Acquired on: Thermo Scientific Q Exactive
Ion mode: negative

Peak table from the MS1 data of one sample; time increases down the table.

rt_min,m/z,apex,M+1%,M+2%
3.52,447.135,5.5e4,-,-
3.52,96.009,3.6e4,-,-
3.53,285.271,1.2e5,-,-
3.53,146.061,1.1e5,-,-
3.53,200.047,5.5e4,-,-
3.53,278.221,4.0e4,-,-
3.54,164.035,3.6e5,-,-
3.54,267.233,1.9e5,19,-
3.54,92.051,1.5e5,-,-
3.54,414.302,1.2e5,-,-
3.54,380.906,3.7e4,-,-
3.55,254.221,2.0e5,-,-
3.55,225.140,3.9e4,-,-
3.56,159.058,2.4e5,-,-
3.56,143.991,1.7e5,-,-
3.56,315.254,1.1e5,24,-
3.56,120.045,7.9e4,-,-
3.56,283.114,6.6e4,-,-
3.56,94.951,4.4e4,-,-
3.56,116.080,4.1e4,-,-
3.58,137.987,6.8e4,-,-
3.58,388.878,4.2e4,-,-
3.59,211.036,5.6e4,-,-
3.59,397.333,4.6e4,-,-
3.59,221.082,4.1e4,-,-
3.59,190.051,3.8e4,-,-
3.60,314.130,6.8e4,-,-
3.61,239.202,1.1e5,25,-
3.61,311.912,6.2e4,-,-
3.61,181.941,3.9e4,-,-
3.62,312.909,2.5e5,24,39
3.62,255.104,1.4e5,-,-
3.62,148.953,1.4e5,-,-
3.62,143.991,1.3e5,-,-
3.62,283.114,4.9e4,-,-
3.62,105.046,4.4e4,-,-
3.63,264.009,1.7e5,-,-
3.63,94.951,4.6e4,-,-
3.64,257.240,1.7e5,-,-
3.64,181.018,1.0e5,-,-
3.64,236.106,8.4e4,-,-
3.65,221.155,6.6e4,-,-
3.66,94.005,1.7e5,-,-
3.66,191.108,9.9e4,-,-
3.66,90.035,3.9e4,-,-
3.66,225.026,3.8e4,-,-
3.68,249.052,3.0e5,-,-
3.68,294.179,9.3e4,-,-
3.68,331.919,8.5e4,-,-
3.68,329.153,8.2e4,-,-
3.69,259.921,5.0e4,-,-
3.70,214.055,8.1e4,-,-
3.71,183.066,6.6e4,-,-
3.72,158.125,4.1e5,-,-
3.72,118.030,1.3e5,-,-
3.73,300.968,5.4e4,-,-
3.74,257.240,1.2e5,-,-
3.77,228.205,2.2e5,-,-
3.77,225.186,1.3e5,-,-
3.77,683.584,5.4e4,49,-
3.77,383.317,4.2e4,-,-
3.77,149.969,4.2e4,-,-
3.78,106.041,3.3e5,-,-
3.78,186.104,1.4e5,-,-
3.79,181.077,6.5e4,-,-
3.80,157.998,3.3e5,-,-
3.80,276.932,1.1e5,-,-
3.80,257.925,7.3e4,-,-
3.80,369.301,4.0e4,-,-
3.81,418.326,2.3e5,14,-
3.81,242.221,1.4e5,-,-
3.81,160.954,6.8e4,-,-
3.82,248.973,1.9e5,-,-
3.82,179.035,1.3e5,-,-
3.82,158.956,6.3e4,-,-
3.82,341.270,4.5e4,-,-
3.83,223.029,1.3e5,-,-
3.83,115.007,1.0e5,-,-
3.83,141.011,7.9e4,-,-
3.83,182.989,3.8e4,-,-
3.84,213.186,1.9e5,14,-
3.84,205.160,9.3e4,-,-
3.84,105.979,9.1e4,-,-
3.84,153.031,4.5e4,-,-
3.84,118.918,4.1e4,-,-
3.84,397.352,3.9e4,-,-
3.85,213.015,8.2e4,-,-
3.86,134.025,1.1e5,-,-
3.87,145.087,1.0e5,-,-
3.87,367.358,8.6e4,-,-
3.88,106.041,4.0e5,-,-
3.88,241.073,9.8e4,-,-
3.88,357.938,4.2e4,-,-
3.88,145.051,4.1e4,-,-
3.90,119.947,4.0e5,-,-
3.90,136.049,6.0e4,-,-
3.90,395.390,4.6e4,-,-
3.91,239.060,1.4e5,-,-
3.91,121.944,1.3e5,-,-
3.91,165.041,1.3e5,-,-
